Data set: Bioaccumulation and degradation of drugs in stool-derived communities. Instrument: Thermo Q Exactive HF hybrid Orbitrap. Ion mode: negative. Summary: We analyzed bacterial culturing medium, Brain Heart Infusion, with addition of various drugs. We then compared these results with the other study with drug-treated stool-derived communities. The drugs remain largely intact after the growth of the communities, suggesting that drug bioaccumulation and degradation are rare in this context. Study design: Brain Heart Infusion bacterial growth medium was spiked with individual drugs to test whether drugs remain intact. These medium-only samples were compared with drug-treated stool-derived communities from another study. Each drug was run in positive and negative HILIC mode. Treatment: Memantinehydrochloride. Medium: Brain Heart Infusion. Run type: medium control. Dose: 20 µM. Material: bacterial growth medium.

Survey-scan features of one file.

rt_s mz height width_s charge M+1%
23 220.147 4.4e5 2 - -
23 233.154 2.8e5 3 1 17
23 96.959 2.5e5 11 - -
23 365.216 2.2e5 2 - -
23 239.129 2.9e5 2 - -
23 381.211 1.7e5 2 - -
24 547.017 5.6e5 2 - -
24 545.019 3.0e5 2 - -
24 549.015 2.6e5 2 - -
24 265.148 2.6e5 2 - -
24 498.230 1.6e5 2 - -
24 325.185 1.3e5 6 - -
24 375.275 1.2e6 2 1 21
24 403.307 1.2e6 2 1 24
24 365.247 6.6e5 2 - -
24 118.050 5.2e5 21 - -
24 104.034 4.9e5 9 - -
24 387.115 4.7e5 8 - -
24 173.104 4.4e5 9 - -
24 179.056 4.1e5 12 - -
24 141.045 3.7e5 2 - -
24 196.007 3.2e5 2 - -
24 128.959 1.8e5 7 - -
24 470.198 1.4e5 2 - -
24 213.015 1.4e5 2 - -
25 194.118 8.2e5 1 - -
25 290.119 5.3e5 1 - -
25 118.029 4.7e5 1 - -
25 309.171 3.4e5 2 - -
25 186.056 3.3e5 2 - -
25 202.051 1.5e5 3 - -
25 172.040 1.4e6 2 - -
25 141.001 1.4e6 1 - -
25 180.066 1.3e6 2 - -
25 214.087 8.1e5 1 - -
25 293.176 7.5e5 2 - -
25 135.044 6.9e5 1 - -
25 198.150 6.1e5 1 - -
25 184.134 6.1e5 1 - -
25 228.103 5.4e5 2 - -
25 273.017 4.4e5 4 - -
25 166.087 4.2e5 1 - -
25 367.232 3.6e5 2 - -
25 259.001 2.8e5 4 - -
25 305.023 2.6e5 4 - -
25 253.145 2.6e5 2 - -
25 287.033 2.3e5 3 - -
25 323.014 2.2e5 5 - -
25 337.030 2.1e5 4 - -
25 319.039 1.9e5 3 - -
25 347.034 1.5e5 4 - -
25 138.018 1.4e5 2 - -
25 160.040 1.4e5 3 - -
25 204.066 1.5e6 2 - -
25 123.008 1.3e6 3 - -
25 164.035 1.2e6 2 - -
25 149.024 1.2e6 2 - -
25 181.050 9.9e5 1 - -
25 146.045 9.5e5 12 - -
25 215.038 8.5e5 2 - -
25 176.998 8.4e5 2 - -
25 241.010 8.0e5 2 - -
25 209.004 7.9e5 2 - -
25 223.020 7.1e5 2 - -
25 151.022 7.0e5 2 - -
25 121.004 6.5e5 2 - -
25 299.161 6.4e5 2 - -
25 313.177 6.2e5 2 - -
25 172.080 5.9e5 2 - -
25 276.124 5.8e5 2 - -
25 214.108 5.6e5 2 - -
25 109.029 5.3e5 1 - -
25 255.026 5.2e5 2 - -
25 92.995 5.0e5 2 - -
25 205.029 4.7e5 2 - -
25 459.281 4.1e5 2 - -
25 179.035 4.0e5 3 - -
25 214.145 3.7e5 2 - -
25 132.029 3.6e5 10 - -
25 173.093 3.5e5 2 - -
25 226.995 3.5e5 3 - -
25 237.036 3.4e5 2 - -
25 341.208 3.2e5 2 - -
25 239.015 3.0e5 2 - -
25 207.008 3.0e5 2 - -
25 141.016 2.8e5 2 - -
25 121.052 2.5e5 2 - -
25 188.071 2.5e5 3 - -
25 293.049 2.5e5 2 - -
25 311.169 2.4e5 4 - -
25 192.066 2.4e5 2 - -
25 315.028 2.4e5 3 - -
25 221.024 2.3e5 2 - -
25 283.021 2.3e5 2 - -
25 269.006 2.3e5 2 - -
25 173.023 2.1e5 2 - -
25 267.010 2.1e5 2 - -
25 301.012 2.1e5 3 - -
25 236.999 2.1e5 2 - -
25 333.018 2.1e5 5 - -
25 251.015 2.0e5 2 - -
25 253.031 2.0e5 2 - -
25 299.016 1.9e5 3 - -
25 171.007 1.9e5 3 - -
25 257.006 1.8e5 4 - -
25 224.999 1.8e5 3 - -
25 248.961 1.7e5 6 - -
25 271.021 1.7e5 5 - -
25 157.011 1.7e5 3 - -
25 313.032 1.6e5 3 - -
25 253.011 1.6e5 6 - -
25 152.996 1.6e5 4 - -
25 365.024 1.5e5 3 - -
25 363.029 1.5e5 3 - -
25 281.025 1.5e5 3 - -
25 321.018 1.5e5 6 - -
25 240.124 1.5e5 5 - -
25 289.012 1.4e5 30 - -
25 303.028 1.4e5 4 - -
25 319.002 1.4e5 4 - -
25 135.006 1.4e5 3 - -
25 295.041 1.4e5 2 - -
25 293.026 1.3e5 2 - -
25 119.024 1.3e5 2 - -
25 345.038 1.3e5 3 - -
26 144.991 1.2e6 2 - -
26 191.019 9.6e5 3 - -
26 186.040 9.6e5 2 - -
26 174.056 9.5e5 2 - -
26 79.956 9.3e5 2 - -
26 226.018 8.5e5 2 - -
26 277.184 8.3e5 2 1 19
26 217.018 8.2e5 2 - -
26 153.022 7.5e5 2 - -
26 135.970 7.1e5 7 - -
26 428.186 6.8e5 2 1 25
26 224.935 6.3e5 2 - -
26 153.019 6.3e5 2 - -
26 172.991 6.2e5 2 - -
26 291.200 6.1e5 3 - -
26 235.926 5.3e5 2 - -
26 201.022 5.3e5 3 - -
26 128.996 5.0e5 2 - -
26 249.985 4.9e5 2 - -
26 336.859 4.8e5 3 - -
26 305.216 4.8e5 2 - -
26 354.240 4.7e5 2 - -
26 329.234 4.5e5 2 - -
26 249.153 4.1e5 2 - -
26 159.924 4.0e5 2 - -
26 266.964 3.8e5 2 - -
26 230.946 3.5e5 2 - -
26 230.013 3.3e5 2 - -
26 299.919 2.8e5 2 - -
26 188.002 2.7e5 2 - -
26 212.002 2.7e5 2 - -
26 179.001 2.4e5 2 - -
26 204.993 2.3e5 2 - -
26 219.008 2.3e5 2 - -
26 142.995 2.1e5 3 - -
26 309.045 2.0e5 2 - -
26 267.018 1.9e5 2 - -
26 165.066 1.9e5 4 - -
26 331.023 1.9e5 3 - -
26 175.002 1.8e5 3 - -
26 176.071 1.8e5 2 - -
26 214.050 1.6e5 3 - -
26 189.931 1.6e5 9 - -
26 268.130 1.6e5 2 - -
26 340.167 1.6e5 2 - -
26 349.013 1.6e5 3 - -
26 413.025 1.5e5 3 - -
26 386.173 1.5e5 3 - -
26 263.083 1.4e5 2 - -
26 87.924 1.3e5 8 - -
26 183.848 9.1e5 2 - -
26 102.948 5.8e5 9 - -
26 185.845 5.4e5 2 - -
26 165.019 3.0e5 3 - -
26 239.997 2.9e5 2 - -
26 167.046 2.8e5 3 - -
26 252.948 2.4e5 2 - -
27 162.055 1.0e6 7 - -
27 175.061 9.1e5 3 - -
27 128.948 8.9e5 2 - -
27 213.070 8.6e5 6 - -
27 173.926 3.3e5 3 - -
27 232.931 2.8e5 11 - -
27 136.909 1.7e5 3 - -
27 127.952 1.7e5 1 - -
27 119.975 1.7e5 2 - -
27 207.918 1.6e5 2 - -
27 139.006 1.6e5 2 - -
27 80.964 1.3e5 2 - -
27 187.861 1.1e6 3 - -
27 189.858 7.1e5 3 - -
27 130.943 6.9e5 3 - -
27 242.013 6.7e5 3 - -
27 187.941 6.0e5 11 - -
27 164.836 5.7e5 3 - -
